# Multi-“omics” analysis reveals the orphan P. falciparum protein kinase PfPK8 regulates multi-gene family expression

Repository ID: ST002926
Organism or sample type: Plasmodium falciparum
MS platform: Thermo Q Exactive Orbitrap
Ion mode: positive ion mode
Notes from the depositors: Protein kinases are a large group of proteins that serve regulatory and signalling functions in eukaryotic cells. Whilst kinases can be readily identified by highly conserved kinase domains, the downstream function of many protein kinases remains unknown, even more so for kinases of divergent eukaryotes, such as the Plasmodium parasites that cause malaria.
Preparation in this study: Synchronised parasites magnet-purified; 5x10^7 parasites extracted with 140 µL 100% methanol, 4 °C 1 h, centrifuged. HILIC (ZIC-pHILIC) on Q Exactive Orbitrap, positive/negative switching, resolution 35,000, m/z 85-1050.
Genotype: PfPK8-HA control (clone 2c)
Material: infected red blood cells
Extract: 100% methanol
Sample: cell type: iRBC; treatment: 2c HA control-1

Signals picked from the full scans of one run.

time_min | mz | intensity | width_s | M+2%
6.60 | 762.538 | 2.9e5 | 11 | -
6.60 | 849.772 | 2.5e5 | 15 | -
6.60 | 1128.312 | 2.4e5 | 10 | -
6.64 | 215.128 | 1.9e5 | 11 | -
6.64 | 132.065 | 1.9e5 | 41 | -
6.65 | 86.066 | 3.2e5 | 8 | -
6.65 | 340.260 | 2.2e5 | 17 | -
6.68 | 788.770 | 4.9e5 | 4 | -
6.68 | 899.788 | 2.5e5 | 20 | -
6.68 | 615.405 | 2.3e5 | 4 | -
6.68 | 776.551 | 1.8e5 | 5 | -
6.68 | 604.538 | 1.3e5 | 32 | -
6.70 | 185.128 | 3.4e5 | 4 | -
6.70 | 357.283 | 3.2e5 | 66 | -
6.70 | 90.633 | 1.6e5 | 22 | -
6.71 | 251.164 | 2.8e5 | 12 | -
6.71 | 123.080 | 2.2e5 | 9 | -
6.71 | 101.071 | 1.9e5 | 9 | -
6.73 | 789.556 | 5.0e5 | 51 | -
6.73 | 87.176 | 2.6e5 | 9 | -
6.73 | 778.576 | 1.2e5 | 18 | -
6.75 | 87.511 | 3.2e5 | 4 | -
6.75 | 288.290 | 3.0e5 | 8 | -
6.75 | 453.344 | 2.4e5 | 6 | -
6.75 | 816.644 | 2.2e5 | 8 | -
6.75 | 362.217 | 2.1e5 | 11 | -
6.75 | 470.370 | 1.3e5 | 36 | -
6.75 | 980.275 | 1.3e5 | 8 | -
6.76 | 760.469 | 4.5e5 | 20 | -
6.76 | 873.773 | 3.5e5 | 9 | -
6.78 | 274.274 | 1.0e6 | 25 | -
6.78 | 146.980 | 5.8e5 | 79 | -
6.78 | 90.633 | 2.3e5 | 6 | -
6.78 | 248.149 | 2.3e5 | 38 | -
6.78 | 153.091 | 2.1e5 | 8 | -
6.78 | 187.126 | 1.7e5 | 31 | -
6.78 | 419.204 | 1.6e5 | 6 | -
6.79 | 90.409 | 3.4e5 | 14 | -
6.81 | 788.549 | 9.4e5 | 44 | -
6.81 | 195.123 | 6.5e5 | 12 | -
6.81 | 739.511 | 2.1e5 | 11 | -
6.81 | 239.149 | 2.0e5 | 11 | -
6.81 | 661.561 | 1.9e5 | 12 | -
6.83 | 184.067 | 1.2e5 | 31 | -
6.84 | 87.735 | 9.0e5 | 29 | -
6.84 | 896.769 | 3.5e5 | 43 | -
6.84 | 86.066 | 2.8e5 | 13 | -
6.84 | 168.123 | 2.5e5 | 11 | -
6.84 | 116.070 | 2.2e5 | 8 | -
6.84 | 188.128 | 2.2e5 | 22 | -
6.84 | 114.091 | 2.1e5 | 5 | -
6.84 | 688.587 | 1.9e5 | 20 | -
6.84 | 708.545 | 1.8e5 | 24 | -
6.86 | 813.551 | 3.3e5 | 46 | -
6.86 | 130.966 | 3.1e5 | 9 | -
6.86 | 239.139 | 2.3e5 | 9 | -
6.86 | 284.222 | 2.1e5 | 8 | -
6.86 | 761.663 | 1.2e5 | 10 | -
6.87 | 788.771 | 3.6e5 | 13 | -
6.87 | 204.123 | 3.1e5 | 23 | -
6.87 | 206.139 | 2.2e5 | 5 | -
6.87 | 124.039 | 2.1e5 | 10 | -
6.87 | 734.708 | 2.1e5 | 7 | -
6.89 | 1130.310 | 2.3e5 | 15 | -
6.90 | 900.799 | 3.9e5 | 36 | -
6.90 | 213.098 | 3.1e5 | 19 | -
6.90 | 87.511 | 2.5e5 | 10 | -
6.90 | 153.091 | 2.5e5 | 4 | -
6.90 | 90.521 | 1.9e5 | 9 | -
6.90 | 729.526 | 1.8e5 | 8 | -
6.90 | 275.278 | 1.8e5 | 19 | -
6.92 | 649.632 | 2.5e5 | 8 | -
6.92 | 922.782 | 2.0e5 | 27 | -
6.92 | 615.572 | 1.6e5 | 7 | -
6.92 | 663.576 | 1.5e5 | 10 | -
6.94 | 608.524 | 1.9e5 | 27 | -
6.94 | 111.044 | 1.8e5 | 10 | -
6.94 | 87.847 | 1.7e5 | 11 | -
6.95 | 678.507 | 1.6e5 | 19 | -
6.95 | 878.811 | 1.6e5 | 8 | -
6.97 | 902.814 | 2.4e5 | 12 | -
6.97 | 1030.804 | 2.1e5 | 8 | -
6.97 | 103.955 | 1.6e5 | 7 | -
6.98 | 850.786 | 3.7e5 | 28 | -
6.98 | 822.753 | 1.9e5 | 7 | -
6.98 | 894.754 | 1.7e5 | 4 | -
7.00 | 871.756 | 1.5e5 | 8 | -
7.01 | 1055.297 | 1.7e5 | 6 | -
7.01 | 196.105 | 1.6e5 | 10 | -
7.01 | 320.207 | 1.5e5 | 10 | -
7.01 | 787.543 | 1.4e5 | 14 | -
7.03 | 880.591 | 4.9e5 | 69 | -
7.03 | 331.285 | 1.4e5 | 6 | -
7.03 | 269.194 | 1.4e5 | 17 | -
7.03 | 904.590 | 1.4e5 | 32 | -
7.03 | 129.102 | 1.3e5 | 5 | -
7.03 | 1131.311 | 1.3e5 | 14 | -
7.05 | 849.772 | 2.6e5 | 20 | -
7.05 | 847.758 | 1.7e5 | 11 | -
7.05 | 693.525 | 1.6e5 | 10 | -
